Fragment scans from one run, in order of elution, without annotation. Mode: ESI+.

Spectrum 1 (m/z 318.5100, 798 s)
119.0360 (275), 126.0538 (386), 175.1782 (444), 203.1736 (296), 208.1497 (327), 218.1528 (358), 223.2525 (333), 233.1423 (367), 239.2827 (552), 243.7342 (254), 259.1051 (193), 260.0681 (480), 282.2985 (331), 297.6846 (313), 300.3359 (999), 301.2631 (489), 302.7661 (255), 310.1807 (285)

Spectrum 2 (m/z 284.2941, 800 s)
88.1025 (89), 102.0982 (72), 133.0112 (22), 134.0515 (23), 138.1149 (18), 163.1998 (17), 165.1242 (18), 178.1368 (21), 200.0838 (45), 205.2304 (27), 214.2002 (46), 224.2472 (30), 225.2166 (29), 247.2907 (17), 248.2295 (47), 266.1193 (234), 267.2316 (122), 284.2976 (999)

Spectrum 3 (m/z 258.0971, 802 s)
89.1184 (448), 100.1157 (163), 139.8815 (134), 159.0722 (176), 168.1431 (145), 186.1190 (879), 195.2449 (268), 195.9318 (104), 201.1014 (902), 212.1249 (261), 215.9611 (133), 223.0461 (106), 225.1064 (163), 229.1693 (105), 230.2638 (451), 239.0106 (173), 240.1856 (811), 258.0999 (999)

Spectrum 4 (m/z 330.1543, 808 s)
145.0538 (338), 186.0966 (999), 187.2056 (65), 207.1804 (144), 219.2314 (62), 237.1538 (119), 238.1310 (74), 256.2900 (97), 258.1227 (250), 260.7969 (56), 268.2180 (197), 270.2690 (237), 272.0002 (148), 272.9070 (66), 291.8591 (73), 311.3873 (275), 312.3852 (270), 313.3276 (197)

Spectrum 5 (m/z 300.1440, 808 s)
120.0573 (53), 168.1366 (191), 187.1478 (77), 190.1880 (75), 199.1800 (55), 215.2707 (58), 222.1552 (109), 241.1664 (59), 242.1501 (62), 255.0027 (76), 258.0051 (82), 264.8507 (103), 270.0336 (118), 272.1311 (59), 276.7893 (62), 282.1813 (355), 283.1833 (999), 286.1181 (100)

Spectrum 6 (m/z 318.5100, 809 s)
78.0928 (88), 94.1166 (275), 109.1361 (147), 111.1352 (999), 122.1354 (139), 126.1051 (233), 127.1426 (363), 175.2039 (280), 189.1265 (93), 191.1936 (122), 202.0905 (151), 257.8404 (137), 258.9911 (134), 260.3039 (85), 263.0640 (250), 281.2335 (129), 282.9344 (89), 300.1019 (300)

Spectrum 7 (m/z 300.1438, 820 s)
96.0841 (53), 106.0227 (74), 199.1596 (101), 207.1685 (70), 229.0771 (137), 240.1719 (302), 243.0742 (45), 245.1045 (104), 258.3235 (84), 264.9342 (198), 282.1906 (999), 283.1769 (637)

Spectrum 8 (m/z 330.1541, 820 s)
130.0863 (55), 147.8645 (55), 186.0407 (999), 207.1222 (146), 248.2668 (57), 254.2055 (78), 255.3036 (125), 258.1809 (197), 267.1160 (81), 268.2438 (412), 269.2577 (156), 270.1769 (518), 271.8775 (81), 283.3539 (66), 294.1970 (63), 311.1735 (116), 312.3620 (451), 313.2419 (222)

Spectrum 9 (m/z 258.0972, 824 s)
70.9974 (118), 83.0744 (86), 109.0764 (175), 126.0221 (116), 156.0728 (81), 159.2003 (119), 186.0734 (387), 197.9133 (434), 199.0294 (215), 200.1540 (86), 201.0726 (180), 202.2147 (121), 212.1555 (332), 213.0136 (186), 216.0479 (282), 225.9618 (158), 240.1190 (551), 241.1893 (999)

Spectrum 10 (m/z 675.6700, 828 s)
97.1006 (98), 167.8356 (50), 177.0585 (60), 216.8991 (71), 259.9500 (43), 299.2440 (50), 303.3052 (205), 321.3141 (318), 338.3413 (999), 455.5139 (41), 455.5427 (43), 617.7829 (47), 635.4565 (56)

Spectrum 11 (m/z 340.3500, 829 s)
213.1984 (34), 227.2399 (32), 241.2455 (47), 255.2656 (45), 269.2377 (45), 283.3205 (36), 304.3108 (572), 305.2825 (252), 322.3333 (999), 323.2862 (477)

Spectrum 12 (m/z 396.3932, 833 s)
157.9909 (321), 160.0063 (499), 172.0063 (801), 174.0219 (328), 176.0014 (164), 186.0220 (999), 188.0382 (195), 200.0374 (481), 214.0533 (248), 242.0837 (191), 256.0996 (252), 270.1153 (207), 298.1465 (327), 312.1611 (180), 360.3107 (951), 361.3119 (197), 378.3212 (709), 379.3235 (223)

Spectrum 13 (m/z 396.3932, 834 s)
171.9646 (273), 186.0802 (536), 187.9864 (177), 200.0509 (269), 228.1168 (254), 242.1969 (331), 256.1420 (387), 270.1172 (166), 284.1934 (572), 293.1401 (145), 298.1780 (999), 312.0650 (382), 326.2292 (244), 354.2543 (406), 360.2781 (807), 361.3144 (201), 378.3385 (223), 379.4143 (150)

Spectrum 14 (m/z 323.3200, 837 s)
81.0920 (70), 83.0689 (65), 84.0940 (60), 95.0729 (64), 97.0903 (92), 109.1446 (84), 110.1041 (71), 123.1246 (69), 124.1072 (57), 125.0669 (46), 126.1308 (41), 136.0919 (39), 137.0931 (38), 151.0698 (71), 152.1339 (38), 303.3001 (68), 304.2817 (544), 305.2670 (999)

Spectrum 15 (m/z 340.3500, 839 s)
242.2441 (36), 270.2757 (41), 303.3268 (32), 304.3183 (113), 305.3234 (509), 322.3397 (190), 323.3040 (999)

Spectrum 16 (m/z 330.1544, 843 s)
72.9716 (80), 145.1687 (266), 183.0592 (75), 184.8198 (78), 186.0406 (999), 202.2281 (77), 207.1942 (285), 215.0524 (60), 237.2284 (148), 255.2385 (158), 258.1770 (163), 268.2848 (370), 269.2190 (81), 270.1981 (401), 272.1533 (137), 311.3440 (62), 312.2390 (349), 313.1624 (337)

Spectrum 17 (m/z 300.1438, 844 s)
95.0369 (45), 105.9631 (285), 122.1266 (78), 169.1042 (89), 215.0032 (33), 235.9397 (48), 240.1974 (74), 242.0698 (255), 243.2426 (78), 256.2246 (71), 270.1145 (50), 271.0586 (154), 272.2721 (49), 282.1812 (823), 283.2539 (999), 284.1230 (76)

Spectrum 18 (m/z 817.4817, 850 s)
282.9438 (999), 535.4232 (307), 557.4276 (275), 575.4237 (55)

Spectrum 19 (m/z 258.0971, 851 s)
82.9088 (133), 95.1052 (178), 106.1019 (82), 109.1099 (90), 111.0732 (82), 128.0972 (118), 187.0050 (268), 190.1458 (67), 199.0598 (145), 200.0360 (429), 201.2289 (278), 202.1965 (73), 213.0889 (160), 214.0604 (72), 215.1744 (230), 222.2104 (111), 240.2839 (999), 241.0942 (775)

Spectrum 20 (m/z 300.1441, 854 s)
106.0995 (49), 168.0760 (153), 176.0999 (33), 192.0775 (103), 232.1249 (270), 236.1590 (38), 239.9497 (203), 242.2025 (33), 243.1598 (102), 258.0655 (70), 265.2114 (43), 282.2189 (709), 283.2160 (999)

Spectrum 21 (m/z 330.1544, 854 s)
130.0900 (37), 145.1416 (476), 186.0013 (999), 198.1526 (45), 207.1370 (70), 213.1985 (38), 216.1877 (45), 252.9963 (35), 256.1689 (82), 258.0416 (172), 259.0163 (43), 268.2457 (209), 270.2456 (272), 272.1331 (86), 295.0679 (81), 311.2279 (144), 312.2314 (242), 313.3638 (65)

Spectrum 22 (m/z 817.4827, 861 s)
219.1504 (38), 282.9660 (999), 535.4658 (293), 557.4675 (280), 575.4731 (47), 744.3716 (102), 799.4848 (31)

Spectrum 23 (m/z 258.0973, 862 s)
83.0946 (178), 101.9694 (60), 104.1384 (74), 109.1233 (125), 111.0587 (80), 112.1531 (124), 159.1799 (134), 168.1303 (132), 170.9881 (132), 177.1365 (78), 201.2098 (195), 213.1606 (66), 215.1180 (70), 223.2018 (137), 226.0121 (119), 240.1685 (936), 241.2856 (999), 249.0161 (270)

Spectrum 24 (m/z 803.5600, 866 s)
203.1062 (69), 204.1616 (43), 219.1676 (999), 220.1487 (813), 221.1510 (199), 562.2447 (36), 729.2996 (37), 730.3849 (137), 785.4077 (126), 786.4507 (692)

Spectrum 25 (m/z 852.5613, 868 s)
465.3600 (174), 618.4864 (32), 639.5596 (161), 669.4546 (49), 734.4513 (130), 740.5275 (55), 764.6363 (186), 765.5234 (999), 790.7781 (39), 792.6260 (97), 795.5402 (42), 796.4723 (215), 808.6161 (135), 834.3932 (329), 835.5936 (87)

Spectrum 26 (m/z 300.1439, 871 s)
100.0974 (135), 128.1589 (75), 206.0366 (663), 211.1670 (330), 222.1285 (226), 226.2776 (366), 240.2593 (346), 247.2493 (38), 260.2604 (69), 264.1473 (89), 282.0747 (395), 283.2675 (999)

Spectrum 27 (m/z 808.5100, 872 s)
152.0067 (63), 153.0106 (7), 219.1742 (35), 220.1776 (25), 241.1563 (32), 242.1596 (24), 370.1734 (117), 371.1766 (126), 372.1792 (44), 588.3414 (24), 589.3440 (91), 590.3469 (89), 808.5137 (999)

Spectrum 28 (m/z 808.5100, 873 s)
241.1212 (92), 242.0755 (62), 370.0941 (451), 371.1013 (455), 372.1000 (154), 588.2730 (313), 589.3141 (999), 590.2646 (782)

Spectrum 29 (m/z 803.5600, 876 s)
203.1195 (54), 204.1517 (33), 219.1248 (999), 220.1261 (779), 221.1287 (199), 561.4749 (40), 729.5313 (40), 730.3925 (138), 784.3727 (42), 785.2239 (82), 786.3582 (796)

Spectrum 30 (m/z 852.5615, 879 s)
405.7565 (285), 563.4159 (239), 572.4361 (257), 588.4124 (159), 709.4420 (198), 736.2575 (309), 755.5258 (209), 758.8501 (262), 792.4401 (222), 794.3126 (910), 795.1075 (186), 807.4117 (163), 808.5820 (219), 816.0697 (205), 817.4564 (157), 818.3798 (344), 834.4857 (999), 835.4421 (695)

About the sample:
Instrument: LTQ Velos ETD
Preparation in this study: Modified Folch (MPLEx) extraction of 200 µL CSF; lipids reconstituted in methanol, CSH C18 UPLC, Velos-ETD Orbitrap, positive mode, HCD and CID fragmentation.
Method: lipidomics LC-MS/MS positive mode
Run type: pooled QC
Data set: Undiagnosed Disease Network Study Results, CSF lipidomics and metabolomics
